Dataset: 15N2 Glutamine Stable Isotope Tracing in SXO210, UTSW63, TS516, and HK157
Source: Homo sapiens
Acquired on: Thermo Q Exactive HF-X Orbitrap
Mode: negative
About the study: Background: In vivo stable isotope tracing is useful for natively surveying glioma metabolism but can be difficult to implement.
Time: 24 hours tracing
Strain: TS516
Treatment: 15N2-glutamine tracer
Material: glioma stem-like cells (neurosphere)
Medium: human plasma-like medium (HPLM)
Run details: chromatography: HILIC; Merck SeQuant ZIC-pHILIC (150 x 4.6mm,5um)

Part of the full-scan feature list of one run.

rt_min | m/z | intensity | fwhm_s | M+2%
9.60 | 323.037 | 4.1e4 | 6 | -
9.60 | 99.020 | 4.0e4 | 36 | -
9.62 | 291.083 | 2.1e5 | 6 | -
9.62 | 400.006 | 1.5e5 | 9 | -
9.62 | 482.009 | 8.9e4 | 11 | -
9.62 | 706.989 | 6.6e4 | 9 | -
9.62 | 224.852 | 5.7e4 | 16 | -
9.62 | 519.965 | 4.3e4 | 5 | -
9.62 | 96.987 | 4.1e4 | 31 | -
9.64 | 503.991 | 6.4e4 | 9 | -
9.64 | 120.971 | 6.4e4 | 6 | -
9.64 | 194.997 | 6.4e4 | 8 | -
9.64 | 333.971 | 6.2e4 | 15 | -
9.64 | 309.170 | 4.6e4 | 47 | -
9.64 | 384.833 | 4.5e4 | 39 | -
9.66 | 182.997 | 2.1e5 | 8 | -
9.66 | 137.998 | 1.4e5 | 7 | -
9.66 | 146.009 | 5.4e4 | 8 | -
9.66 | 360.011 | 4.4e4 | 9 | -
9.68 | 156.991 | 6.5e5 | 8 | -
9.70 | 158.970 | 9.3e4 | 338 | -
9.73 | 116.928 | 2.2e5 | 12 | -
9.73 | 275.088 | 1.6e5 | 9 | -
9.75 | 169.030 | 7.4e4 | 6 | -
9.75 | 168.993 | 4.6e4 | 32 | -
9.75 | 378.880 | 3.9e4 | 61 | -
9.77 | 258.921 | 2.3e5 | 70 | -
9.79 | 215.033 | 8.1e5 | 15 | -
9.79 | 156.991 | 7.2e5 | 25 | -
9.79 | 204.913 | 7.5e4 | 60 | -
9.81 | 174.040 | 6.0e5 | 4 | -
9.81 | 286.912 | 1.6e5 | 43 | -
9.81 | 118.969 | 6.7e4 | 21 | -
9.81 | 141.048 | 4.5e4 | 87 | -
9.83 | 146.046 | 3.6e5 | 6 | -
9.83 | 210.931 | 3.0e5 | 47 | -
9.83 | 132.030 | 3.0e5 | 9 | -
9.83 | 152.986 | 1.8e5 | 8 | -
9.83 | 175.036 | 1.1e5 | 9 | -
9.83 | 198.015 | 9.2e4 | 6 | -
9.83 | 204.005 | 5.3e4 | 21 | -
9.83 | 251.032 | 4.0e4 | 52 | -
9.85 | 116.972 | 1.8e5 | 46 | -
9.85 | 194.010 | 1.5e5 | 142 | -
9.85 | 157.999 | 1.5e5 | 67 | -
9.85 | 145.062 | 1.3e5 | 7 | -
9.85 | 92.928 | 8.8e4 | 6 | -
9.85 | 239.077 | 8.4e4 | 8 | -
9.85 | 119.059 | 5.3e4 | 21 | -
9.87 | 168.948 | 7.9e4 | 5 | -
9.87 | 139.975 | 4.1e4 | 75 | -
9.89 | 160.949 | 6.2e4 | 126 | -
9.91 | 340.924 | 1.2e5 | 68 | -
9.91 | 169.031 | 7.1e4 | 12 | -
9.91 | 196.983 | 6.5e4 | 69 | -
9.93 | 338.066 | 2.4e5 | 7 | -
9.93 | 384.959 | 5.0e4 | 9 | -
9.95 | 655.109 | 9.5e4 | 13 | -
9.95 | 209.934 | 8.1e4 | 45 | -
9.95 | 137.996 | 8.0e4 | 289 | -
9.95 | 307.080 | 7.2e4 | 12 | -
9.95 | 693.064 | 5.7e4 | 12 | -
9.95 | 200.986 | 5.0e4 | 8 | -
9.95 | 306.066 | 4.2e4 | 7 | -
9.97 | 305.068 | 4.3e5 | 11 | -
9.97 | 633.127 | 2.1e5 | 11 | -
9.97 | 587.979 | 1.3e5 | 15 | -
9.97 | 649.101 | 1.1e5 | 11 | -
9.97 | 677.091 | 5.1e4 | 11 | -
9.97 | 620.020 | 4.3e4 | 11 | -
9.99 | 263.475 | 1.6e5 | 13 | -
9.99 | 241.980 | 1.1e5 | 11 | -
9.99 | 293.486 | 1.0e5 | 11 | -
9.99 | 549.952 | 8.3e4 | 13 | -
9.99 | 543.944 | 7.9e4 | 15 | -
9.99 | 671.083 | 7.8e4 | 12 | -
9.99 | 195.992 | 7.7e4 | 9 | -
9.99 | 565.926 | 7.0e4 | 14 | -
9.99 | 139.007 | 6.6e4 | 35 | -
9.99 | 527.958 | 6.1e4 | 14 | -
9.99 | 291.083 | 5.9e4 | 11 | -
10.01 | 527.970 | 2.1e5 | 13 | -
10.01 | 335.902 | 5.5e4 | 60 | -
10.01 | 209.030 | 4.0e4 | 26 | -
10.03 | 402.995 | 7.5e5 | 11 | 4
10.03 | 424.977 | 1.1e5 | 12 | -
10.03 | 440.950 | 6.5e4 | 12 | -
10.03 | 135.031 | 4.5e4 | 26 | -
10.07 | 236.023 | 2.9e5 | 9 | -
10.07 | 360.932 | 5.2e4 | 48 | -
10.11 | 133.014 | 7.6e5 | 9 | -
10.11 | 254.961 | 8.2e4 | 46 | -
10.11 | 276.931 | 7.0e4 | 74 | -
10.13 | 76.970 | 1.6e5 | 68 | -
10.13 | 174.954 | 1.5e5 | 48 | -
10.13 | 235.953 | 1.4e5 | 45 | -
10.13 | 456.857 | 3.9e4 | 45 | -
10.15 | 288.909 | 6.7e4 | 42 | -
10.15 | 140.985 | 5.7e4 | 79 | -
10.15 | 339.927 | 3.9e4 | 29 | -
